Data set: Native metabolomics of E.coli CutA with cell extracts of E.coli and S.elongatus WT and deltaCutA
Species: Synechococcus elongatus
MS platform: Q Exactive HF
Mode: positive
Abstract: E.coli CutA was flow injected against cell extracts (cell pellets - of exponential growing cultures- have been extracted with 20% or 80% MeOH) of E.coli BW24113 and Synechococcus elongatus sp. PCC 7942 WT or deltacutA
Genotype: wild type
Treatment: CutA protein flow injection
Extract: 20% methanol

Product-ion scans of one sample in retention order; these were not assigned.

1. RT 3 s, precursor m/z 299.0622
<peaks>
285.029 -> I=100
299.062 -> I=48
268.998 -> I=37
91.058 -> I=29
73.047 -> I=26
224.230 -> I=22
283.050 -> I=19
227.041 -> I=18
162.843 -> I=13
</peaks>

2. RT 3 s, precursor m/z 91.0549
<peaks>
91.055 -> I=100
65.039 -> I=21
64.019 -> I=5
73.047 -> I=2
83.923 -> I=1
74.053 -> I=1
57.962 -> I=1
</peaks>

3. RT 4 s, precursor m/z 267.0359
<peaks>
91.058 -> I=100
73.048 -> I=57
252.984 -> I=19
229.002 -> I=17
267.033 -> I=12
227.021 -> I=10
265.021 -> I=9
203.085 -> I=6
102.050 -> I=6
</peaks>

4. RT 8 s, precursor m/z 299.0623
<peaks>
285.028 -> I=100
268.998 -> I=37
299.062 -> I=35
91.058 -> I=23
73.048 -> I=16
124.975 -> I=13
95.904 -> I=12
51.919 -> I=11
</peaks>

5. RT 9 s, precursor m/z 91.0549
<peaks>
91.055 -> I=100
65.039 -> I=22
64.019 -> I=5
73.047 -> I=2
</peaks>

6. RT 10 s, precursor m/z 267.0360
<peaks>
91.058 -> I=100
73.048 -> I=59
252.984 -> I=27
229.002 -> I=18
267.034 -> I=13
265.020 -> I=10
227.022 -> I=9
226.799 -> I=7
75.990 -> I=6
</peaks>

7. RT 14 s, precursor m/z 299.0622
<peaks>
285.028 -> I=100
299.063 -> I=38
268.997 -> I=34
91.058 -> I=24
227.894 -> I=15
90.945 -> I=15
71.966 -> I=13
201.952 -> I=12
</peaks>

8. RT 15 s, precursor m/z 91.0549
<peaks>
91.055 -> I=100
65.039 -> I=21
64.019 -> I=6
73.048 -> I=1
52.910 -> I=1
74.047 -> I=1
</peaks>

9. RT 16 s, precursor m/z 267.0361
<peaks>
91.058 -> I=100
73.048 -> I=62
229.001 -> I=25
252.983 -> I=25
267.033 -> I=19
227.889 -> I=10
247.013 -> I=8
103.074 -> I=7
199.015 -> I=7
</peaks>

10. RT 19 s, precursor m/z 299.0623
<peaks>
285.029 -> I=100
268.997 -> I=49
91.058 -> I=40
299.063 -> I=39
222.268 -> I=36
</peaks>

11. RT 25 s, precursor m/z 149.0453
<peaks>
91.058 -> I=100
149.045 -> I=64
73.048 -> I=44
93.037 -> I=39
121.029 -> I=26
75.027 -> I=22
115.970 -> I=20
143.977 -> I=19
116.967 -> I=18
121.065 -> I=15
111.973 -> I=14
</peaks>

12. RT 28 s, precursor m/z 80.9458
<peaks>
79.055 -> I=100
53.040 -> I=36
56.966 -> I=14
63.943 -> I=7
55.956 -> I=4
</peaks>

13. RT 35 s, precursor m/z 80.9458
<peaks>
79.055 -> I=100
56.966 -> I=22
53.039 -> I=22
62.991 -> I=8
54.035 -> I=8
63.943 -> I=6
80.946 -> I=5
73.982 -> I=5
56.978 -> I=5
</peaks>

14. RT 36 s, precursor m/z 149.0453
<peaks>
91.058 -> I=100
73.047 -> I=57
93.037 -> I=49
149.045 -> I=48
121.028 -> I=40
75.027 -> I=27
116.967 -> I=21
121.064 -> I=19
107.906 -> I=16
143.927 -> I=15
</peaks>

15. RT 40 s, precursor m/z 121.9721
<peaks>
116.967 -> I=100
80.946 -> I=41
98.956 -> I=10
56.050 -> I=2
</peaks>

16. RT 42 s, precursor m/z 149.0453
<peaks>
91.058 -> I=100
149.045 -> I=58
73.047 -> I=48
93.037 -> I=46
121.028 -> I=41
75.027 -> I=29
121.066 -> I=21
93.070 -> I=20
116.955 -> I=16
140.107 -> I=15
88.989 -> I=13
79.064 -> I=12
</peaks>

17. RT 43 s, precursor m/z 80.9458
<peaks>
79.055 -> I=100
53.039 -> I=30
56.965 -> I=15
66.047 -> I=7
54.035 -> I=6
80.946 -> I=5
61.065 -> I=5
</peaks>

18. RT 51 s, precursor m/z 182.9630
<peaks>
162.994 -> I=100
134.999 -> I=53
153.010 -> I=50
160.083 -> I=16
104.020 -> I=14
178.093 -> I=11
139.983 -> I=9
140.983 -> I=9
116.967 -> I=8
131.974 -> I=8
116.989 -> I=8
84.082 -> I=8
</peaks>

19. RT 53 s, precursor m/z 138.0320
<peaks>
133.035 -> I=100
115.024 -> I=7
92.649 -> I=5
110.512 -> I=5
78.461 -> I=5
52.218 -> I=5
</peaks>

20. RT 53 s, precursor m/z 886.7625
<peaks>
122.925 -> I=100
258.900 -> I=45
242.926 -> I=43
106.951 -> I=24
190.912 -> I=17
174.939 -> I=17
274.873 -> I=10
394.874 -> I=7
326.885 -> I=6
378.899 -> I=5
227.904 -> I=5
90.977 -> I=5
226.952 -> I=4
158.964 -> I=3
413.846 -> I=3
119.971 -> I=3
211.962 -> I=2
</peaks>

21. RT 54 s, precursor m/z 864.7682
<peaks>
122.925 -> I=100
304.893 -> I=32
106.951 -> I=20
236.906 -> I=20
258.900 -> I=12
320.868 -> I=12
242.926 -> I=11
288.919 -> I=10
90.977 -> I=8
190.912 -> I=7
372.881 -> I=5
227.910 -> I=5
274.873 -> I=5
174.937 -> I=5
198.196 -> I=4
124.923 -> I=4
98.059 -> I=3
</peaks>

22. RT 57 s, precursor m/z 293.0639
<peaks>
293.064 -> I=100
120.004 -> I=20
164.030 -> I=20
261.084 -> I=16
174.015 -> I=15
70.066 -> I=9
62.983 -> I=7
204.024 -> I=6
231.037 -> I=4
232.056 -> I=4
84.082 -> I=4
220.002 -> I=3
249.048 -> I=3
122.925 -> I=3
275.062 -> I=3
137.162 -> I=3
</peaks>

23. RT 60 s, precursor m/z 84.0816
<peaks>
84.081 -> I=100
56.050 -> I=15
55.055 -> I=11
82.066 -> I=1
67.055 -> I=1
</peaks>

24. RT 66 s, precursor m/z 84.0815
<peaks>
84.082 -> I=100
56.050 -> I=14
55.055 -> I=10
82.066 -> I=1
</peaks>

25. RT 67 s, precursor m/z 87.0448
<peaks>
69.071 -> I=100
87.045 -> I=92
59.050 -> I=10
53.003 -> I=8
55.055 -> I=5
69.034 -> I=5
67.055 -> I=3
</peaks>

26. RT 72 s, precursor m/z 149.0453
<peaks>
91.058 -> I=100
85.048 -> I=87
73.048 -> I=75
149.045 -> I=73
93.037 -> I=72
103.059 -> I=34
75.027 -> I=30
121.029 -> I=26
84.045 -> I=23
85.043 -> I=16
121.066 -> I=16
</peaks>

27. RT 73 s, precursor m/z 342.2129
<peaks>
74.097 -> I=100
137.046 -> I=26
57.071 -> I=15
219.249 -> I=10
210.062 -> I=6
70.066 -> I=4
219.276 -> I=4
84.081 -> I=4
205.139 -> I=3
162.077 -> I=3
303.329 -> I=3
91.058 -> I=3
164.058 -> I=2
164.949 -> I=2
84.045 -> I=2
286.063 -> I=2
104.139 -> I=2
86.097 -> I=2
</peaks>

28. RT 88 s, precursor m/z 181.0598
<peaks>
181.060 -> I=100
152.057 -> I=84
153.065 -> I=21
141.041 -> I=2
138.986 -> I=2
</peaks>

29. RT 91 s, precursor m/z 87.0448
<peaks>
87.045 -> I=100
69.071 -> I=87
59.050 -> I=13
69.034 -> I=7
56.966 -> I=7
53.003 -> I=6
55.055 -> I=6
72.004 -> I=5
70.066 -> I=4
58.996 -> I=3
67.055 -> I=3
59.047 -> I=2
</peaks>

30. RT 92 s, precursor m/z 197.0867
<peaks>
197.086 -> I=100
182.063 -> I=91
181.060 -> I=15
166.069 -> I=8
153.062 -> I=4
154.067 -> I=2
</peaks>

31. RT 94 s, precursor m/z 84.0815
<peaks>
84.081 -> I=100
56.050 -> I=10
55.055 -> I=10
53.003 -> I=1
82.066 -> I=1
</peaks>

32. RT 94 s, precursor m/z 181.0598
<peaks>
181.060 -> I=100
152.057 -> I=74
153.065 -> I=21
138.986 -> I=16
135.100 -> I=13
115.970 -> I=12
109.901 -> I=5
138.997 -> I=4
</peaks>

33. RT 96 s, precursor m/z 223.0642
<peaks>
166.049 -> I=100
167.057 -> I=64
223.063 -> I=21
91.058 -> I=14
209.013 -> I=11
207.034 -> I=10
73.047 -> I=6
156.002 -> I=5
124.050 -> I=4
</peaks>

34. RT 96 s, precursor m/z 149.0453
<peaks>
91.058 -> I=100
73.048 -> I=61
121.029 -> I=58
93.037 -> I=53
149.046 -> I=40
85.048 -> I=33
75.027 -> I=25
84.045 -> I=22
</peaks>

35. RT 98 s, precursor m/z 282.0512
<peaks>
268.000 -> I=100
91.058 -> I=54
73.048 -> I=30
282.053 -> I=28
221.255 -> I=24
266.020 -> I=10
84.045 -> I=9
92.057 -> I=8
267.000 -> I=8
106.049 -> I=7
74.047 -> I=7
259.028 -> I=6
</peaks>

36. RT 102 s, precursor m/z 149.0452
<peaks>
91.058 -> I=100
121.029 -> I=57
149.045 -> I=50
93.037 -> I=44
73.047 -> I=44
85.048 -> I=28
65.039 -> I=27
75.027 -> I=25
114.073 -> I=14
115.902 -> I=13
</peaks>

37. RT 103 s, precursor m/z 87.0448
<peaks>
87.045 -> I=100
69.071 -> I=97
59.050 -> I=13
55.055 -> I=8
56.966 -> I=6
53.003 -> I=4
69.034 -> I=4
70.066 -> I=3
72.002 -> I=3
60.951 -> I=3
57.957 -> I=2
</peaks>

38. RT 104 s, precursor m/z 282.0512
<peaks>
268.000 -> I=100
91.058 -> I=46
282.053 -> I=27
73.048 -> I=26
266.020 -> I=11
266.998 -> I=9
92.057 -> I=8
226.044 -> I=7
75.014 -> I=6
280.065 -> I=5
</peaks>

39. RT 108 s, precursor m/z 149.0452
<peaks>
91.058 -> I=100
121.029 -> I=96
149.045 -> I=64
93.037 -> I=46
73.047 -> I=41
65.039 -> I=33
85.048 -> I=29
75.027 -> I=24
121.038 -> I=19
111.044 -> I=18
80.939 -> I=15
90.002 -> I=14
57.038 -> I=13
</peaks>

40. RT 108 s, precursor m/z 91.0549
<peaks>
91.055 -> I=100
65.039 -> I=21
88.005 -> I=7
73.048 -> I=6
89.002 -> I=6
72.938 -> I=5
76.996 -> I=3
</peaks>

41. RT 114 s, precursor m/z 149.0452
<peaks>
91.058 -> I=100
121.029 -> I=60
93.037 -> I=53
149.045 -> I=45
73.047 -> I=33
75.027 -> I=26
65.039 -> I=24
121.065 -> I=22
107.907 -> I=16
121.038 -> I=13
</peaks>

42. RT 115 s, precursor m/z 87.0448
<peaks>
87.045 -> I=100
69.071 -> I=92
59.050 -> I=15
56.966 -> I=13
55.055 -> I=6
53.003 -> I=5
70.066 -> I=4
67.941 -> I=3
69.034 -> I=3
51.041 -> I=3
71.053 -> I=2
</peaks>

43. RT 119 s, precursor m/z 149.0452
<peaks>
91.058 -> I=100
149.045 -> I=71
73.047 -> I=61
121.029 -> I=55
93.037 -> I=51
75.027 -> I=26
65.040 -> I=17
85.049 -> I=16
121.038 -> I=15
86.094 -> I=14
</peaks>

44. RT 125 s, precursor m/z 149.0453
<peaks>
91.058 -> I=100
149.045 -> I=69
93.037 -> I=63
73.047 -> I=48
121.029 -> I=41
75.027 -> I=39
</peaks>

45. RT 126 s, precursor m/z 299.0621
<peaks>
299.062 -> I=100
204.018 -> I=27
136.062 -> I=27
283.031 -> I=22
158.013 -> I=22
137.066 -> I=15
140.003 -> I=13
272.082 -> I=13
271.097 -> I=11
222.029 -> I=10
186.008 -> I=8
285.028 -> I=8
61.011 -> I=6
91.058 -> I=6
289.109 -> I=6
176.023 -> I=6
56.965 -> I=5
268.995 -> I=5
266.999 -> I=4
224.081 -> I=4
281.053 -> I=4
73.047 -> I=4
</peaks>

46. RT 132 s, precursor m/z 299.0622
<peaks>
299.062 -> I=100
283.029 -> I=23
158.013 -> I=20
204.018 -> I=20
140.002 -> I=17
186.008 -> I=11
271.097 -> I=11
285.028 -> I=10
272.081 -> I=9
176.023 -> I=9
222.027 -> I=7
91.058 -> I=5
289.106 -> I=4
281.052 -> I=4
267.001 -> I=4
177.139 -> I=3
218.262 -> I=3
</peaks>

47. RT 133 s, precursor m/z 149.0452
<peaks>
91.058 -> I=100
93.037 -> I=65
149.045 -> I=58
73.048 -> I=45
121.029 -> I=31
75.027 -> I=19
121.066 -> I=19
112.871 -> I=15
</peaks>

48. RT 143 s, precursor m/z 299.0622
<peaks>
299.062 -> I=100
283.030 -> I=22
158.013 -> I=20
204.018 -> I=12
140.002 -> I=11
285.029 -> I=8
272.081 -> I=8
176.023 -> I=8
271.098 -> I=7
186.007 -> I=6
91.058 -> I=6
289.108 -> I=5
222.030 -> I=5
223.993 -> I=5
267.000 -> I=5
56.966 -> I=4
281.052 -> I=4
73.047 -> I=3
268.999 -> I=3
271.729 -> I=2
</peaks>

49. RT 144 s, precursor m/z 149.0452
<peaks>
91.058 -> I=100
149.045 -> I=74
73.047 -> I=61
93.037 -> I=55
121.029 -> I=38
75.027 -> I=23
120.130 -> I=20
107.108 -> I=17
138.936 -> I=17
57.967 -> I=15
</peaks>

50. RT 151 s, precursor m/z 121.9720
<peaks>
116.967 -> I=100
80.946 -> I=36
98.956 -> I=9
</peaks>

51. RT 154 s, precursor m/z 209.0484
<peaks>
203.939 -> I=100
185.927 -> I=25
76.951 -> I=7
52.913 -> I=6
118.841 -> I=6
</peaks>

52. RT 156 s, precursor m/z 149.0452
<peaks>
91.058 -> I=100
149.045 -> I=55
93.037 -> I=52
73.047 -> I=49
75.027 -> I=46
121.029 -> I=43
121.065 -> I=27
</peaks>

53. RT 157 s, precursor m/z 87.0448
<peaks>
69.071 -> I=100
87.045 -> I=95
59.050 -> I=17
56.966 -> I=16
53.003 -> I=8
55.055 -> I=7
70.066 -> I=5
69.034 -> I=4
</peaks>

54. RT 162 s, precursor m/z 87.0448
<peaks>
87.045 -> I=100
69.071 -> I=94
56.966 -> I=18
59.050 -> I=13
55.055 -> I=6
70.066 -> I=5
67.055 -> I=4
53.003 -> I=4
69.034 -> I=3
</peaks>

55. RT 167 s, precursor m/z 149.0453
<peaks>
91.058 -> I=100
149.045 -> I=53
93.037 -> I=47
73.048 -> I=41
121.029 -> I=35
75.027 -> I=32
115.971 -> I=20
68.977 -> I=15
147.118 -> I=15
85.997 -> I=13
</peaks>

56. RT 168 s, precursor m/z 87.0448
<peaks>
69.071 -> I=100
87.045 -> I=90
56.966 -> I=16
59.050 -> I=10
70.066 -> I=8
55.055 -> I=8
53.003 -> I=5
69.034 -> I=4
79.932 -> I=3
</peaks>

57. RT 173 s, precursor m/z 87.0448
<peaks>
69.071 -> I=100
87.045 -> I=97
56.966 -> I=17
59.050 -> I=15
55.055 -> I=14
53.003 -> I=7
70.066 -> I=5
84.016 -> I=4
67.055 -> I=3
69.034 -> I=3
</peaks>

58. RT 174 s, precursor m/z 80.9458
<peaks>
79.055 -> I=100
53.039 -> I=35
56.966 -> I=18
80.946 -> I=7
54.035 -> I=7
</peaks>

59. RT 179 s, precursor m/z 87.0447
<peaks>
69.071 -> I=100
87.045 -> I=87
59.050 -> I=12
56.966 -> I=10
55.055 -> I=9
70.066 -> I=6
69.034 -> I=5
53.003 -> I=5
67.055 -> I=4
</peaks>

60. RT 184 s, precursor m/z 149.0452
<peaks>
91.058 -> I=100
93.037 -> I=57
149.045 -> I=44
73.048 -> I=36
121.029 -> I=33
121.065 -> I=15
75.027 -> I=14
65.039 -> I=14
127.925 -> I=13
93.027 -> I=12
</peaks>
